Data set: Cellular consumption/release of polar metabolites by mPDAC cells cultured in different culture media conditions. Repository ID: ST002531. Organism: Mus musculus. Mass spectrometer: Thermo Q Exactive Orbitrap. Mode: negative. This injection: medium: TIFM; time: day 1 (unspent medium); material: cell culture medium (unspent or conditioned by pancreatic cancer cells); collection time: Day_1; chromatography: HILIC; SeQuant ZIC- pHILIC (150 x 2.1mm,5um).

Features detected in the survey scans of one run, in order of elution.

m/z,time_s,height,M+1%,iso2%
113.037,602,1.2e5,-,-
311.112,602,7.8e4,-,-
180.118,602,3.5e4,-,-
242.963,602,3.3e4,-,-
166.981,602,2.5e4,-,-
652.061,602,2.3e4,-,-
245.090,603,1.7e5,-,-
111.010,603,1.1e5,-,-
205.037,603,8.7e4,-,-
173.011,603,8.0e4,-,-
127.017,603,7.6e4,-,-
524.041,603,5.7e4,-,-
401.950,603,4.4e4,-,-
94.994,603,2.7e4,-,-
139.977,603,2.4e4,-,-
79.106,603,2.0e4,-,-
82.030,604,7.8e4,-,-
145.052,604,7.6e4,-,-
458.183,604,5.5e4,-,-
313.074,604,5.0e4,-,-
124.028,604,3.9e4,-,-
104.055,604,3.9e4,-,-
399.026,604,3.6e4,-,-
114.029,604,3.4e4,-,-
170.047,604,3.1e4,-,-
159.418,604,2.7e4,-,-
324.154,604,2.6e4,-,-
117.050,604,2.5e4,-,-
157.015,604,2.2e4,-,-
164.114,604,2.0e4,-,-
144.068,605,6.6e4,-,-
150.088,605,6.3e4,-,-
320.097,605,6.0e4,-,-
163.036,605,5.2e4,-,-
166.064,605,5.0e4,-,-
168.701,605,3.4e4,-,-
256.238,605,3.0e4,-,-
357.942,605,2.9e4,-,-
323.101,605,2.5e4,-,-
419.960,605,2.4e4,-,-
